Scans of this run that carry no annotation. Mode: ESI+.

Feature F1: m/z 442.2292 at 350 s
439.278;5
424.224;15
410.120;6
366.140;31
365.136;100
339.035;4
332.350;4
311.052;6
291.058;4
251.029;4
211.105;4
207.025;4
163.075;9
124.882;4
105.144;4
99.054;4

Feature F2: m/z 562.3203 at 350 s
562.318;50
560.302;100
542.290;25
518.320;10
487.330;12
481.189;12
480.232;16
480.181;30
479.224;21
478.223;87
461.220;10
460.208;31
444.210;10
428.178;9
426.240;10
424.888;11
410.253;9
404.183;15
396.246;28
390.153;11
390.094;9
365.138;11
364.228;9
340.861;9
337.657;10
335.150;25
322.106;22
298.179;9
297.182;24
288.921;15
284.163;9
281.178;10
256.128;14
223.226;9
202.126;12
100.087;10

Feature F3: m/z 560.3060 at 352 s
560.301;100
558.280;12
543.301;22
542.288;19
531.135;10
512.285;9
480.218;10
480.171;20
479.229;21
478.223;74
476.699;12
460.214;24
458.248;9
444.230;14
424.241;9
414.253;10
405.183;9
404.186;14
404.057;9
396.251;11
377.164;10
365.144;18
338.173;10
322.105;26
319.146;9
307.081;9
297.183;12
288.926;15
275.124;9
256.129;14
228.097;9
213.149;10
188.107;20
174.086;10
163.081;10
159.074;16

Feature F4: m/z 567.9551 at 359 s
567.950;100
566.011;6
565.952;38
565.332;6
564.152;6
533.977;9
532.966;8
531.978;10
530.984;7
529.967;12
498.987;5
497.996;11
497.917;5
495.995;14
495.005;8
493.992;23
492.982;6
463.188;7
447.684;6
415.278;6
409.241;5
362.918;5
360.043;6
329.168;5
308.062;10
305.017;6
299.026;5
290.098;6
215.053;6
214.048;6
175.060;5
173.157;6
166.081;6
162.997;6
153.049;5
112.023;7

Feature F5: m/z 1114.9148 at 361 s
573.940;6
572.947;7
571.946;33
570.951;18
569.949;74
568.955;20
567.951;100
566.957;10
565.955;38
535.967;7
534.969;4
533.972;17
532.978;7
531.974;23
530.976;4
529.975;18
497.997;7
497.001;6
495.997;15
493.999;9
438.039;5

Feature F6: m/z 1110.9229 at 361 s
571.944;14
570.949;9
569.947;57
568.955;15
567.951;100
566.955;13
565.954;56
533.969;14
532.981;8
531.975;25
530.981;4
529.976;19
497.996;5
495.996;16
494.000;14

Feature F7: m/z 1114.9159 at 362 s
573.941;5
572.947;6
571.944;28
570.951;17
569.948;94
568.952;25
567.950;100
566.954;9
565.953;37
535.969;6
534.974;4
533.970;19
532.975;5
531.973;28
529.977;13
497.994;8
497.001;5
495.997;18
493.999;12

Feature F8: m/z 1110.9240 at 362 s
571.945;14
570.947;9
569.948;60
568.952;20
567.952;100
566.956;11
565.954;44
533.973;12
532.978;5
531.974;23
529.976;19
497.994;6
495.996;13
494.000;14

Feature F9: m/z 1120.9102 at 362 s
575.941;8
574.943;14
573.942;36
572.946;24
571.945;97
570.950;32
569.947;100
568.952;23
567.948;46
566.961;5
565.956;9
537.964;9
536.970;6
535.969;20
534.975;8
533.971;34
532.974;10
531.971;18
529.980;5
501.985;6
499.989;11
498.995;8
497.994;23
497.004;5
495.996;30
493.997;4
438.042;5

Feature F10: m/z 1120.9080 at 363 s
575.941;12
574.943;6
573.940;36
572.948;18
571.945;84
570.952;36
569.949;100
568.953;19
567.950;54
566.955;7
565.951;5
537.961;4
536.967;6
535.968;11
534.972;6
533.970;27
532.973;6
531.975;20
529.977;6
499.992;7
498.995;10
497.994;15
497.003;8
495.995;14
494.000;5
438.040;5

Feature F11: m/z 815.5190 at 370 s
815.511;100
811.578;8
793.004;9
786.298;10
769.049;7
767.300;8
767.113;9
766.120;6
725.411;9
709.303;8
705.032;8
692.773;8
617.483;8
610.176;9
580.033;8
571.951;7
547.115;8
522.985;9
486.145;16
467.300;7
448.058;6
410.826;8
406.212;9
382.175;8
376.257;9
373.163;8
365.141;7
357.150;9
339.159;9
297.075;9
284.106;7
277.132;8
243.146;10
226.950;9
187.052;9

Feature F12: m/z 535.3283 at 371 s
535.326;100
533.315;8
517.314;6
497.351;7
488.500;5
469.187;5
465.207;6
454.860;5
438.237;12
417.258;6
380.178;6
379.167;9
375.288;5
366.020;4
339.148;5
329.025;5
328.776;5
326.880;4
303.231;5
301.179;5
283.084;4
265.962;5
263.107;5
262.926;5
247.220;5
221.141;4
219.183;6
219.131;5
199.147;6
195.115;4
189.981;5
143.066;4
133.107;5
112.990;4
112.021;5
109.066;6

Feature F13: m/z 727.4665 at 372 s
727.460;100
665.065;7
638.324;8
635.180;8
559.766;7
516.800;7
491.880;7
482.886;8
475.085;8
459.175;7
450.051;7
449.037;10
447.039;9
424.218;9
411.077;13
386.264;8
377.273;9
354.885;10
346.885;7
301.172;6
301.143;10
301.075;7
291.167;7
290.194;7
267.142;9
257.191;7
240.103;7
179.122;7
141.019;7
132.983;7

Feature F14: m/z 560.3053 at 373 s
560.303;100
558.274;6
545.315;10
544.306;6
542.071;5
528.478;5
480.859;4
480.222;5
479.226;20
478.223;69
461.209;6
460.212;11
412.251;4
407.202;9
406.201;18
398.261;4
396.245;9
365.141;6
364.225;5
355.196;5
337.165;6
322.109;9
315.193;11
314.181;9
301.174;7
297.174;8
288.921;8
284.216;5
266.166;5
256.131;7
228.137;6
214.115;5
202.120;25
197.071;4
177.081;4
133.077;5

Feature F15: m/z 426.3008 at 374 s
426.300;100
424.274;5
383.209;5
380.231;5
369.186;5
363.237;5
360.224;5
349.137;4
343.139;4
335.189;4
323.144;5
307.161;5
295.239;4
247.986;5
247.094;5
246.966;4
244.972;9
243.174;4
242.976;13
238.940;4
227.192;5
227.096;4
219.106;5
202.825;4
185.091;4
184.100;6
183.130;5
183.096;32
179.003;13
178.057;4
147.987;4
146.977;9
143.026;5
119.908;6
103.039;4
98.096;6

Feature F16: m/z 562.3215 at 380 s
562.317;100
560.305;20
550.219;4
545.312;12
544.310;7
530.277;4
479.232;5
478.224;11
460.213;11
449.178;4
448.211;5
406.198;10
397.259;6
396.246;8
390.027;4
353.136;6
337.171;6
323.110;5
322.112;4
299.174;5
298.180;6
297.185;7
229.134;4
228.134;6
220.939;4
210.112;4
204.106;4
188.102;6
174.090;7
171.055;4
168.036;4
159.076;6
156.090;4
155.061;7
148.078;8
122.058;6

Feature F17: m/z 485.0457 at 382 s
485.042;46
483.044;45
451.061;11
450.068;15
449.065;69
448.071;28
447.068;100
188.053;9
180.999;4
179.003;5

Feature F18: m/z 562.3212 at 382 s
560.299;7
530.282;8
488.994;9
488.038;9
487.038;30
486.041;22
485.041;100
484.046;8
483.044;70
478.221;9
460.216;8
451.058;9
449.065;27
448.072;16
447.069;21
427.082;9
425.066;7
413.128;6
406.202;11
365.239;6
341.214;6
337.169;8
322.111;10
310.113;6
262.074;9
209.000;7
206.999;13
188.055;15
182.001;6
179.001;9
167.096;7
147.076;7
146.054;6
143.030;6
138.090;8
121.029;8

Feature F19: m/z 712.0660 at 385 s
712.057;7
502.992;6
501.007;13
500.011;6
499.008;13
465.043;5
447.057;26
446.057;60
445.058;100
444.059;64
427.080;6
425.085;5
389.107;7
219.094;9
188.052;8

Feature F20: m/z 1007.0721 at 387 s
1007.072;19
1005.068;14
945.101;6
553.039;8
551.021;10
549.307;6
549.005;26
548.009;14
547.013;72
546.021;25
545.018;58
528.045;6
515.037;6
513.040;10
512.033;13
511.036;78
510.041;26
509.040;100
508.208;5
505.015;5
503.005;12
502.010;12
501.010;18
500.013;7
499.009;25
486.040;7
485.044;7
483.046;32
449.064;11
447.067;37
445.070;21
425.086;5
389.104;6
371.145;9
188.054;9
184.097;17

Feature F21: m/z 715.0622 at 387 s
715.054;5
713.558;8
713.063;8
712.563;8
712.058;6
514.983;4
503.008;6
502.011;10
501.005;17
499.012;7
466.074;5
463.045;5
452.546;6
452.049;7
449.063;5
448.055;11
447.059;29
446.059;72
445.059;100
444.061;35
429.080;6
427.081;9
425.084;7
389.104;5
233.015;5
220.102;6
219.096;18
208.997;4
206.998;6
188.053;16

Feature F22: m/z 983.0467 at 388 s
526.987;7
524.987;9
522.986;8
518.317;8
517.315;14
490.999;25
490.012;10
489.005;70
488.014;17
487.008;100
447.061;4
425.088;12
417.053;9
415.054;23
401.039;5
400.031;5
389.112;20
309.020;6
281.015;5
188.053;12
171.021;5

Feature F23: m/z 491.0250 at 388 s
489.037;100
488.045;47
487.031;7
475.302;5
455.540;6
455.042;11
454.545;6
454.077;10
453.545;5
453.063;23
452.064;35
451.805;7
451.062;71
450.069;28
428.080;9
419.366;6
380.764;5
322.255;6
221.168;5
219.102;6
210.991;15
189.053;10
189.011;5
188.055;12
182.996;15
182.002;5
181.001;5
179.003;8
175.114;6
173.129;5
173.033;9
171.022;6
137.060;5
135.107;6
134.057;6
133.077;6

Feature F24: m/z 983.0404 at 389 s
528.997;20
526.985;16
524.987;17
522.985;17
518.315;19
517.316;15
491.003;25
490.007;35
489.006;86
488.011;40
487.009;100
483.043;32
449.061;21
448.071;10
447.069;33
427.081;9
426.089;11
425.087;16
417.053;10
416.061;9
415.051;37
401.042;21
391.109;12
389.107;44
357.082;16
353.127;18
348.960;10
321.102;12
311.010;12
309.013;10
296.116;10
282.030;10
281.019;11
239.046;9
203.067;11
188.056;20

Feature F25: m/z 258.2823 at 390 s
258.279;100
256.311;8
256.256;4
255.985;8
241.244;7
235.086;9
219.109;7
208.063;8
199.970;9
198.041;9
193.987;8
193.195;6
189.164;7
187.046;10
179.963;7
177.071;9
173.018;8
163.089;8
153.137;7
135.117;9
121.064;9

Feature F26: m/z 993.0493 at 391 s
991.144;16
990.042;12
773.364;10
530.988;26
529.996;38
528.989;100
527.995;24
526.991;31
494.015;15
493.011;34
492.001;25
491.002;47
490.007;29
489.009;49
488.043;18
487.036;43
486.040;32
485.045;79
484.048;30
483.042;57
451.065;37
450.065;13
449.064;65
448.073;28
447.461;11
447.067;58
430.085;11
417.053;11
401.042;14
391.120;9
389.119;22
353.131;23
306.120;10
284.878;9
281.015;9
268.124;15

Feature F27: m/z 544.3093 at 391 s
544.305;100
528.189;8
511.035;11
509.052;13
498.994;10
485.033;9
460.216;18
459.177;10
445.065;10
431.089;8
396.244;7
394.228;8
386.661;10
365.227;17
364.224;10
358.130;8
321.104;9
300.194;9
297.182;13
296.151;13
250.008;9
211.066;22
199.067;8
189.976;12
189.057;8
187.988;17
181.014;8
171.993;9
151.073;8
145.058;8
143.064;37
125.018;8
122.979;8
120.070;9
63.952;8
45.999;9

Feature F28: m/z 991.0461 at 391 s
987.030;10
533.301;8
532.985;7
531.983;14
530.986;39
529.986;17
528.992;81
527.991;20
526.990;25
524.980;8
495.005;8
494.017;12
493.011;19
492.001;23
491.005;50
490.005;28
489.004;42
487.043;23
487.003;25
486.053;22
485.039;50
484.039;13
483.041;74
451.062;19
450.063;12
449.065;48
448.065;22
447.068;100
427.079;8
417.049;13
390.111;9
389.104;8
357.084;8
283.009;8
281.016;8
171.026;16

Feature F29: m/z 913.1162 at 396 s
700.452;6
595.269;6
491.076;5
487.039;25
485.042;40
484.046;19
483.105;6
483.044;55
481.016;6
458.228;6
457.058;7
455.062;11
453.055;23
452.058;19
451.058;100
450.061;28
449.062;84
448.069;11
448.032;8
447.292;12
447.066;68
446.289;16
435.390;6
435.183;5
417.076;8
416.078;7
415.080;31
414.088;20
413.084;44
393.109;5
270.971;5
257.734;5
206.996;5
158.960;8
135.013;6
49.051;6

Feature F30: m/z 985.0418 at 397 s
982.985;16
933.944;12
526.992;15
524.984;33
521.925;10
492.006;16
490.998;34
490.004;24
489.000;90
488.012;21
487.968;12
487.009;100
484.966;18
427.089;13
425.084;32
417.050;47
416.051;13
415.138;12
415.052;11
402.041;18
391.110;21
390.113;25
389.111;33
317.060;15
311.023;12
289.035;10
283.010;10
262.078;17
245.109;13
241.981;13
208.995;11
202.061;24
188.054;47
173.017;13
171.023;18
128.067;12

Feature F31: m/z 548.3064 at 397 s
548.303;100
546.317;4
545.306;4
530.281;2
528.309;2
511.034;2
509.029;2
483.036;2
481.159;2
464.206;5
449.065;2
446.351;2
446.204;5
438.169;2
412.824;2
400.250;3
384.220;3
364.266;2
316.188;2
302.182;2
301.179;7
297.185;2
288.158;2
287.165;4
287.126;2
286.144;3
283.162;3
261.093;2
258.143;2
253.080;2
203.124;2
202.123;6
192.113;2
188.101;2
143.068;4
118.024;3

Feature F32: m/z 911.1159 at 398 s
594.763;8
545.938;7
515.958;7
488.041;9
487.041;29
486.045;10
485.042;39
484.993;7
484.048;12
483.999;9
483.043;51
453.054;21
452.062;17
451.059;100
450.062;13
449.060;79
448.818;7
448.296;9
448.068;11
447.288;12
447.069;36
446.292;21
445.124;7
426.261;7
417.078;16
416.094;14
415.082;49
413.083;65
390.109;7
365.133;7
357.116;11
217.055;7
209.997;7
207.084;9
207.000;13
177.074;8

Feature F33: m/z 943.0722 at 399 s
487.040;23
486.046;13
485.042;88
484.046;29
483.998;5
483.044;100
481.003;12
451.062;9
450.068;10
449.066;47
448.071;32
447.068;97
446.026;8
445.027;16
425.087;4
389.113;8
219.094;4

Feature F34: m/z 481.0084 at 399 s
481.004;9
479.303;6
449.065;31
449.023;12
448.075;19
447.150;7
447.068;100
447.026;19
446.033;7
445.031;37
418.827;7
417.228;7
414.163;12
413.173;8
401.819;7
399.254;9
397.987;7
380.165;7
328.255;7
308.122;7
269.150;7
240.191;7
239.036;6
236.094;8
219.092;15
202.067;7
201.052;8
190.047;19
188.053;20
182.996;7
179.001;17
171.027;8
149.101;6
143.023;8
134.096;8
130.937;7

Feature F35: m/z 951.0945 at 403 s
947.057;7
905.981;8
583.713;10
573.207;7
491.040;9
490.029;10
489.027;13
488.173;7
488.038;33
487.037;81
486.044;68
485.156;10
485.040;97
484.987;12
484.046;20
483.903;9
483.312;7
483.044;29
482.993;15
453.056;11
452.067;9
451.059;22
450.068;48
449.066;100
448.068;14
447.067;36
431.254;8
391.112;8
389.131;8
327.167;8
294.938;7
293.119;8
235.092;9
208.994;8
135.098;8
106.919;9

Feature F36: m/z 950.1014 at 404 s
907.006;7
881.699;7
826.000;8
814.815;7
585.243;7
522.578;7
494.839;9
489.039;15
488.039;25
487.039;63
486.042;37
485.043;100
484.582;7
484.046;17
483.043;44
452.059;7
451.059;19
450.068;36
449.065;71
448.069;36
447.066;52
415.083;7
409.140;7
404.072;7
391.103;7
353.139;8
349.022;7
251.161;7
241.082;8
226.946;6
210.995;8
208.994;7
183.119;10
158.972;6
144.036;7
134.097;7

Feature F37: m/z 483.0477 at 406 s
483.042;38
481.011;7
455.152;6
451.182;5
451.076;10
450.337;6
450.068;8
449.066;53
448.066;17
447.945;6
447.068;100
445.039;7
441.164;5
427.189;6
420.021;6
400.400;7
353.132;9
339.184;5
332.204;6
321.204;6
268.127;6
266.998;6
238.873;5
236.967;5
235.040;6
221.034;5
219.097;6
207.005;6
188.052;10
181.000;7
179.008;6
173.018;7
171.022;9
167.091;6
143.025;12
134.094;10

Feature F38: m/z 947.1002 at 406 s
869.944;5
793.618;5
543.883;6
506.279;6
489.041;11
488.040;13
487.037;52
486.053;35
485.041;100
484.047;31
483.043;97
468.177;5
452.083;6
451.066;16
450.066;10
449.065;62
448.072;30
447.067;91
446.863;5
445.055;5
429.070;6
397.090;6
389.110;8
384.169;8
354.140;7
353.123;5
325.801;6
286.357;5
238.041;6
219.097;5
218.058;5
206.995;5
188.058;6
145.024;6
134.099;10
94.129;6

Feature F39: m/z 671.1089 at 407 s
671.105;100
668.438;6
653.126;6
652.082;6
638.133;8
636.427;8
636.118;8
635.127;19
620.160;7
591.150;6
589.300;5
578.264;5
575.105;7
573.263;6
547.146;6
533.111;6
489.150;6
485.030;6
483.033;8
454.082;5
452.098;6
397.105;6
394.079;32
390.282;6
345.133;6
341.236;6
337.106;6
305.174;7
294.972;6
285.220;7
265.029;12
264.032;58
213.079;7
209.006;8
160.025;7
127.038;6

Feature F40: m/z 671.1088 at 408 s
671.102;100
637.120;12
636.119;17
635.123;34
622.898;8
601.079;7
568.252;6
522.168;7
489.000;8
453.087;8
452.086;10
436.191;7
430.936;8
427.855;7
406.051;6
397.085;8
396.082;18
395.086;23
394.085;53
393.066;6
392.099;6
389.197;7
381.314;7
371.165;7
351.100;7
338.154;6
306.830;7
306.046;9
266.087;7
265.034;6
264.031;54
226.949;7
206.018;6
204.006;16
160.017;8
110.061;7

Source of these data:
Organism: Cyanobacteria
MS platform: maXis
Preparation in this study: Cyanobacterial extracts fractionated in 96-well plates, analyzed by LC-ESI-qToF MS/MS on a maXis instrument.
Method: LC-ESI-qToF MS/MS, maXis
Data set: Cyanobacteria
